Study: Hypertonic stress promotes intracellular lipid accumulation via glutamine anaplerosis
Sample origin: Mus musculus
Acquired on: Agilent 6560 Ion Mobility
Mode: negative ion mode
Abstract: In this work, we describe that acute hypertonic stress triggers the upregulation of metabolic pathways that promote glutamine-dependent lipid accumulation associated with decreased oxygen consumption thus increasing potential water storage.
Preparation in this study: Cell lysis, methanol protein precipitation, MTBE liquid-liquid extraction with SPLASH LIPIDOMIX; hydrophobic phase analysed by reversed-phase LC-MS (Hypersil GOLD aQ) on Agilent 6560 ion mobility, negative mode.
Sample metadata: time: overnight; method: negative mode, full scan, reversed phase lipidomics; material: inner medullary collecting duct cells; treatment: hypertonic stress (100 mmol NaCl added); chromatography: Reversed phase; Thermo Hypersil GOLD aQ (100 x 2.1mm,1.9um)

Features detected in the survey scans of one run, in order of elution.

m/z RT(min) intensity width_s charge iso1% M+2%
111.0451 17.82 1.0e4 60 - - -
1123.0747 17.82 9.9e3 314 - - -
885.8996 17.83 1.8e4 25 1 65 -
244.9858 17.83 1.5e4 12 - - -
272.9965 17.83 1.1e4 6 - - -
201.1128 17.85 8.2e3 17 - - -
127.0400 17.85 7.9e3 4 - - -
327.2537 17.87 9.0e3 20 - - -
832.6073 17.92 8.9e3 25 - - -
1413.9787 17.93 2.2e4 19 1 89 43
1439.9964 17.93 9.9e3 12 1 86 -
1478.0130 17.93 9.7e3 22 1 92 -
285.2066 17.97 1.1e4 341 - - -
373.1863 18.00 8.7e3 24 - - -
271.1909 18.01 1.1e4 356 - - -
357.1904 18.01 8.0e3 16 - - -
594.4115 18.03 1.6e4 133 - - -
703.7331 18.03 1.3e4 30 - - -
313.2380 18.03 1.0e4 84 - - -
243.1236 18.03 9.1e3 23 - - -
387.2018 18.03 9.0e3 104 - - -
369.1929 18.03 8.9e3 16 - - -
257.1751 18.03 8.8e3 19 - - -
666.5097 18.03 8.2e3 36 - - -
915.9100 18.03 8.1e3 7 - - -
715.0398 18.05 1.5e4 451 - - -
1115.0736 18.05 9.6e3 386 - - -
263.0100 18.05 9.1e3 11 - - -
485.0182 18.06 1.5e4 451 - - -
254.9929 18.06 1.4e4 13 - - -
297.0019 18.06 1.4e4 64 - - -
369.0339 18.06 1.0e4 13 - - -
299.1496 18.06 8.2e3 15 - - -
1167.0778 18.06 7.9e3 5 - - -
609.0308 18.08 1.5e4 449 - - -
241.0089 18.08 1.1e4 10 - - -
1193.0812 18.08 7.9e3 10 - - -
705.0396 18.10 1.5e4 449 - - -
263.0027 18.10 1.3e4 16 - - -
218.9883 18.10 1.2e4 26 - - -
1294.9166 18.10 1.1e4 126 - - -
1057.0676 18.10 1.1e4 423 - - -
214.9966 18.10 9.5e3 22 - - -
223.0010 18.10 8.7e3 7 - - -
242.9915 18.11 1.6e4 24 - - -
254.9877 18.11 1.5e4 21 - - -
697.0390 18.11 1.5e4 453 - - -
853.0524 18.11 1.3e4 503 - - -
919.0571 18.11 1.2e4 446 - - -
255.0036 18.11 1.1e4 12 - - -
295.0170 18.11 9.2e3 6 - - -
744.9565 18.11 8.6e3 14 - - -
801.0478 18.13 1.3e4 501 - - -
865.0534 18.13 1.3e4 450 - - -
911.0577 18.13 1.2e4 449 - - -
241.0041 18.13 1.1e4 12 - - -
794.9523 18.13 1.1e4 21 - - -
369.0063 18.15 1.7e4 8 - - -
531.0217 18.15 1.6e4 310 - - -
477.0199 18.15 1.5e4 452 - - -
607.0321 18.15 1.5e4 451 - - -
723.0406 18.15 1.5e4 449 - - -
283.0033 18.15 1.5e4 69 - - -
553.0257 18.15 1.4e4 425 - - -
617.0311 18.15 1.3e4 450 - - -
1101.0718 18.15 9.9e3 385 - - -
1139.0760 18.15 8.9e3 347 - - -
401.0097 18.16 2.1e4 406 - - -
299.0005 18.16 1.7e4 111 - - -
407.0108 18.16 1.6e4 30 - - -
577.0276 18.16 1.5e4 449 - - -
883.0547 18.16 1.3e4 494 - - -
1244.9204 18.16 1.2e4 162 - - -
1179.0790 18.16 8.3e3 37 - - -
693.0380 18.18 1.6e4 437 - - -
585.0284 18.18 1.3e4 455 - - -
839.0506 18.18 1.3e4 436 - - -
843.0512 18.18 1.3e4 449 - - -
713.4945 18.18 1.2e4 20 - - -
250.9943 18.18 1.1e4 7 - - -
1075.0673 18.18 9.7e3 398 - - -
1161.0776 18.18 8.8e3 279 - - -
170.9883 18.18 8.0e3 10 - - -
455.0157 18.20 2.0e4 448 - - -
1449.9762 18.20 1.9e4 26 1 83 -
591.0300 18.20 1.5e4 447 - - -
299.1496 18.20 7.8e3 9 - - -
1044.9340 18.21 1.4e4 277 - - -
861.0528 18.21 1.3e4 374 - - -
1001.0618 18.21 1.2e4 431 - - -
1143.0773 18.21 8.9e3 379 - - -
717.7469 18.21 8.8e3 20 - - -
1169.0792 18.21 8.0e3 79 - - -
531.0232 18.23 1.5e4 11 - - -
823.0488 18.23 1.4e4 448 - - -
216.9918 18.23 1.3e4 437 - - -
1404.9943 18.23 1.1e4 20 - - -
1029.0645 18.23 1.1e4 398 - - -
1059.0667 18.23 9.9e3 431 - - -
1457.0315 18.23 9.8e3 18 - - -
1137.0758 18.23 8.6e3 288 - - -
1480.0317 18.23 8.5e3 10 1 90 -
1177.0795 18.23 8.0e3 24 - - -
537.0227 18.25 1.6e4 447 - - -
691.0376 18.25 1.6e4 448 - - -
567.0257 18.25 1.5e4 454 - - -
425.0132 18.25 1.4e4 446 - - -
789.0466 18.25 1.4e4 453 - - -
783.0464 18.25 1.4e4 442 - - -
811.0489 18.25 1.3e4 452 - - -
815.0493 18.25 1.3e4 447 - - -
273.0081 18.25 1.3e4 40 - - -
1194.9235 18.25 1.2e4 274 - - -
1017.0635 18.25 1.1e4 433 - - -
201.1128 18.25 7.7e3 13 - - -
1217.0863 18.25 7.7e3 15 - - -
601.0299 18.26 1.6e4 447 - - -
267.0053 18.26 1.2e4 28 - - -
1003.0627 18.26 1.1e4 398 - - -
999.0637 18.26 1.1e4 442 - - -
1047.0652 18.26 1.0e4 393 - - -
489.2715 18.26 8.7e3 26 - - -
933.0582 18.28 1.2e4 443 - - -
271.0038 18.28 1.2e4 11 - - -
1033.0647 18.28 1.0e4 402 - - -
1019.0646 18.28 1.0e4 392 - - -
1423.9610 18.28 9.5e3 18 1 90 -
1129.0753 18.28 9.1e3 376 - - -
264.9912 18.30 1.4e4 32 - - -
369.0339 18.30 1.2e4 10 - - -
1021.0661 18.30 1.0e4 233 - - -
265.0090 18.30 9.6e3 32 - - -
1171.0810 18.30 8.5e3 163 - - -
711.0390 18.31 1.6e4 447 - - -
523.0215 18.31 1.4e4 450 - - -
254.9876 18.31 1.4e4 6 - - -
681.0350 18.31 1.3e4 452 - - -
829.0508 18.31 1.3e4 453 - - -
1103.0708 18.31 1.0e4 386 - - -
1065.0685 18.31 9.4e3 390 - - -
451.0168 18.33 1.7e4 284 - - -
255.0043 18.33 1.1e4 6 - - -
1093.0709 18.33 9.3e3 383 - - -
1193.0805 18.33 8.1e3 14 - - -
397.0129 18.35 1.6e4 254 - - -
587.0276 18.35 1.5e4 449 - - -
729.0413 18.35 1.4e4 454 - - -
871.0540 18.35 1.3e4 452 - - -
1144.9271 18.35 1.2e4 277 - - -
907.0566 18.35 1.2e4 466 - - -
315.0066 18.36 1.4e4 38 - - -
827.0498 18.36 1.3e4 449 - - -
199.0002 18.36 9.3e3 110 - - -
1181.0802 18.36 8.4e3 63 - - -
1189.0808 18.36 7.9e3 29 - - -
629.0319 18.38 1.6e4 447 - - -
257.1752 18.38 7.8e3 9 - - -
286.9989 18.40 1.9e4 293 - - -
218.9881 18.40 1.3e4 32 - - -
929.0580 18.40 1.1e4 441 - - -
709.0385 18.41 1.4e4 449 - - -
1094.9303 18.41 1.4e4 280 - - -
166.9937 18.41 8.8e3 21 - - -
329.0049 18.43 1.5e4 32 - - -
521.0232 18.43 1.4e4 279 - - -
1375.9628 18.43 1.3e4 27 1 81 -
295.0023 18.43 1.2e4 13 - - -
266.9880 18.43 1.1e4 28 - - -
1185.0831 18.43 8.3e3 33 - - -
1187.0816 18.43 8.1e3 286 - - -
178.9946 18.43 8.0e3 35 - - -
539.0250 18.45 1.4e4 341 - - -
282.9992 18.45 1.3e4 8 - - -
215.1284 18.45 8.0e3 13 - - -
1203.0837 18.45 7.9e3 21 - - -
689.0388 18.46 1.4e4 450 - - -
927.9490 18.46 9.8e3 24 - - -
527.0236 18.48 1.7e4 449 - - -
254.9918 18.48 1.6e4 7 - - -
361.0087 18.48 1.6e4 392 - - -
741.0417 18.48 1.4e4 449 - - -
881.0544 18.48 1.2e4 448 - - -
241.0051 18.48 1.1e4 8 - - -
991.0637 18.48 1.1e4 432 - - -
211.0005 18.48 9.1e3 38 - - -
299.1500 18.48 8.7e3 8 - - -
270.9972 18.50 1.1e4 16 - - -
271.0178 18.50 9.3e3 21 - - -
242.9910 18.51 1.8e4 41 - - -
481.0181 18.51 1.6e4 296 - - -
305.0201 18.51 1.2e4 20 - - -
278.9993 18.51 1.0e4 7 - - -
238.9946 18.51 8.0e3 22 - - -
333.0088 18.55 1.7e4 446 - - -
266.9995 18.55 1.2e4 6 - - -
264.9956 18.56 1.6e4 15 - - -
244.9854 18.56 1.3e4 10 - - -
1031.0633 18.56 1.0e4 432 - - -
240.9914 18.56 9.9e3 7 - - -
1442.0142 18.56 9.8e3 17 - - -
201.1129 18.58 1.0e4 16 - - -
294.9992 18.60 1.5e4 6 - - -
785.0470 18.60 1.4e4 438 - - -
779.0462 18.60 1.3e4 449 - - -
415.2331 18.60 7.9e3 7 - - -
549.0235 18.61 1.6e4 451 - - -
285.0006 18.61 1.6e4 422 - - -
247.0001 18.61 1.5e4 289 - - -
241.0083 18.61 1.4e4 19 - - -
369.0335 18.61 1.2e4 7 - - -
170.9874 18.61 8.5e3 19 - - -
254.9877 18.63 1.5e4 45 - - -
207.0008 18.63 8.5e3 17 - - -
257.1388 18.63 7.7e3 12 - - -
369.0038 18.65 1.8e4 24 - - -
325.0016 18.65 1.6e4 445 - - -
753.0448 18.65 1.4e4 452 - - -
797.0475 18.65 1.3e4 449 - - -
279.0020 18.65 1.1e4 10 - - -
1079.0699 18.65 9.3e3 385 - - -
945.0582 18.66 1.2e4 275 - - -
1183.0828 18.66 7.7e3 48 - - -
305.0064 18.68 1.5e4 7 - - -
224.9982 18.68 1.3e4 457 - - -
493.0213 18.70 1.5e4 448 - - -
329.0040 18.70 1.4e4 23 - - -
233.0039 18.70 1.0e4 133 - - -
1083.0709 18.70 9.2e3 376 - - -
241.0051 18.71 1.4e4 20 - - -
260.9988 18.71 1.1e4 62 - - -
415.0148 18.73 1.9e4 450 - - -
515.0219 18.73 1.8e4 443 - - -
791.0458 18.73 1.3e4 450 - - -
1069.0707 18.73 9.3e3 382 - - -
299.1500 18.73 8.8e3 39 - - -
243.1233 18.73 8.3e3 14 - - -
437.0179 18.75 1.9e4 443 - - -
435.0138 18.75 1.7e4 446 - - -
385.0110 18.75 1.6e4 451 - - -
541.0254 18.75 1.6e4 447 - - -
671.0377 18.75 1.4e4 447 - - -
773.0450 18.75 1.3e4 450 - - -
971.0598 18.75 1.1e4 445 - - -
563.0257 18.76 1.6e4 449 - - -
336.9987 18.76 1.6e4 10 - - -
267.0054 18.76 1.2e4 14 - - -
154.9932 18.76 9.3e3 15 - - -
202.9942 18.76 7.7e3 13 - - -
431.2280 18.76 7.7e3 28 - - -
266.9880 18.78 1.4e4 14 - - -
214.9958 18.78 1.0e4 54 - - -
1005.0641 18.78 1.0e4 435 - - -
218.9964 18.78 1.0e4 13 - - -
369.0067 18.80 1.8e4 10 - - -
545.0230 18.80 1.6e4 446 - - -
292.9989 18.80 1.3e4 110 - - -
1041.0676 18.80 1.0e4 386 - - -
641.0340 18.81 1.5e4 448 - - -
647.0341 18.81 1.4e4 452 - - -
337.0275 18.81 1.3e4 10 - - -
257.1751 18.81 8.4e3 17 - - -
1009.0657 18.83 1.1e4 435 - - -
270.9973 18.83 1.0e4 8 - - -
271.0175 18.83 8.3e3 8 - - -
1045.0641 18.84 1.1e4 432 - - -
987.0614 18.84 1.1e4 435 - - -
491.0193 18.86 1.5e4 442 - - -
677.0355 18.86 1.4e4 447 - - -
244.9958 18.86 1.3e4 29 - - -
979.0626 18.86 1.1e4 441 - - -
651.0339 18.88 1.5e4 436 - - -
335.0059 18.88 1.5e4 448 - - -
749.0446 18.88 1.3e4 453 - - -
859.0525 18.88 1.2e4 429 - - -
745.7800 18.88 8.6e3 25 - - -
1201.0853 18.88 8.0e3 47 - - -
369.0022 18.89 1.7e4 13 - - -
375.0058 18.89 1.5e4 124 - - -
295.0013 18.89 1.4e4 38 - - -
935.0588 18.89 1.2e4 443 - - -
250.9944 18.89 1.0e4 11 - - -
561.0278 18.91 1.7e4 447 - - -
216.9904 18.91 9.9e3 9 - - -
1097.0729 18.91 9.5e3 380 - - -
471.0173 18.93 1.5e4 451 - - -
1095.0706 18.93 9.4e3 384 - - -
1215.0850 18.93 7.8e3 13 - - -
1432.0203 18.94 1.5e4 27 - - -
721.0418 18.96 1.4e4 448 - - -
263.0025 18.96 1.3e4 47 - - -
266.9881 18.96 1.2e4 8 - - -
178.9947 18.96 8.0e3 19 - - -
643.0345 18.98 1.6e4 445 - - -
403.0121 18.98 1.6e4 448 - - -
393.0098 18.98 1.4e4 444 - - -
395.0093 18.99 1.7e4 449 - - -
283.0037 18.99 1.5e4 204 - - -
222.9989 18.99 1.2e4 278 - - -
489.2718 18.99 8.0e3 25 - - -
305.0062 19.01 1.4e4 8 - - -
555.0242 19.03 1.5e4 449 - - -
231.0036 19.03 1.4e4 77 - - -
264.9910 19.03 1.4e4 25 - - -
279.0018 19.03 1.2e4 101 - - -
297.0013 19.04 1.4e4 77 - - -
459.0176 19.04 1.4e4 452 - - -
251.0010 19.04 1.1e4 15 - - -
219.0040 19.04 1.1e4 26 - - -
679.0369 19.06 1.6e4 447 - - -
218.9882 19.06 1.1e4 26 - - -
253.0082 19.06 8.9e3 30 - - -
207.0049 19.06 8.6e3 19 - - -
170.9876 19.06 8.2e3 27 - - -
1425.9783 19.06 8.0e3 23 - - -
417.0133 19.08 1.7e4 447 - - -
419.0143 19.08 1.7e4 447 - - -
254.9934 19.08 1.6e4 32 - - -
495.0198 19.08 1.5e4 166 - - -
336.9987 19.08 1.5e4 14 - - -
252.9908 19.08 1.1e4 128 - - -
205.0063 19.08 8.7e3 12 - - -
166.9939 19.09 9.2e3 204 - - -
337.0277 19.11 1.3e4 14 - - -
271.0038 19.11 1.1e4 11 - - -
1089.0686 19.11 9.4e3 391 - - -
1169.0813 19.14 8.1e3 30 - - -
162.9980 19.14 7.7e3 8 - - -
273.0155 19.16 1.3e4 9 - - -
127.0400 19.16 8.3e3 65 - - -
202.9948 19.16 7.8e3 16 - - -
569.0265 19.18 1.6e4 447 - - -
251.0095 19.18 9.2e3 7 - - -
1151.0763 19.18 8.0e3 162 - - -
266.9977 19.19 1.2e4 9 - - -
1174.0500 19.19 1.1e4 6 - - -
1175.0710 19.19 1.1e4 31 - - -
215.1283 19.19 9.0e3 35 - - -
337.0083 19.21 1.4e4 10 - - -
819.0491 19.21 1.4e4 439 - - -
863.0541 19.21 1.2e4 493 - - -
218.9978 19.21 1.1e4 8 - - -
599.0283 19.24 1.5e4 453 - - -
857.0522 19.26 1.2e4 426 - - -
969.0616 19.26 1.1e4 440 - - -
457.0165 19.28 1.5e4 445 - - -
270.9983 19.28 1.0e4 4 - - -
241.0077 19.29 1.5e4 56 - - -
267.0005 19.29 1.3e4 7 - - -
154.9930 19.29 8.0e3 19 - - -
176.9982 19.31 1.3e4 327 - - -
673.0366 19.33 1.5e4 448 - - -
211.0000 19.33 9.9e3 257 - - -
355.0133 19.34 2.2e4 448 - - -
473.0150 19.34 1.7e4 447 - - -
294.9971 19.34 1.2e4 8 - - -
265.0086 19.34 1.1e4 16 - - -
1165.0772 19.34 8.6e3 124 - - -
319.0025 19.36 2.2e4 452 - - -
242.9918 19.36 1.5e4 27 - - -
207.0047 19.36 9.0e3 24 - - -
257.1752 19.36 8.4e3 20 - - -
253.0084 19.36 7.9e3 38 - - -
363.0085 19.38 1.9e4 443 - - -
257.0030 19.38 1.5e4 293 - - -
218.9882 19.38 1.3e4 5 - - -
219.0024 19.38 1.2e4 5 - - -
961.0612 19.38 1.1e4 439 - - -
232.9853 19.38 1.1e4 124 - - -
276.9964 19.39 1.9e4 168 - - -
304.9971 19.39 1.5e4 24 - - -
1027.0661 19.39 1.0e4 394 - - -
387.0146 19.41 1.7e4 259 - - -
739.0431 19.41 1.5e4 448 - - -
238.9948 19.41 7.9e3 19 - - -
317.0034 19.43 1.7e4 295 - - -
589.0305 19.43 1.5e4 451 - - -
263.0035 19.43 1.4e4 34 - - -
305.0201 19.43 1.3e4 24 - - -
254.9883 19.44 1.5e4 21 - - -
264.9909 19.44 1.4e4 16 - - -
631.0291 19.44 1.4e4 449 - - -
939.0597 19.44 1.2e4 443 - - -
837.0505 19.46 1.3e4 452 - - -
353.0080 19.48 1.6e4 446 - - -
311.1690 19.48 1.5e4 320 - - -
234.9995 19.48 1.1e4 287 - - -
170.9878 19.48 8.9e3 17 - - -
202.9951 19.48 7.7e3 26 - - -
242.9879 19.49 1.7e4 7 - - -
266.9985 19.49 1.3e4 33 - - -
299.1496 19.49 7.9e3 26 - - -
357.0044 19.51 2.0e4 346 - - -
381.0080 19.51 1.6e4 275 - - -
264.9956 19.51 1.5e4 8 - - -
369.0340 19.51 1.2e4 35 - - -
218.9884 19.51 1.1e4 4 - - -
431.2282 19.51 8.2e3 57 - - -
116.9961 19.51 8.2e3 18 - - -
111.0450 19.52 8.1e3 17 - - -
423.0109 19.54 2.1e4 445 - - -
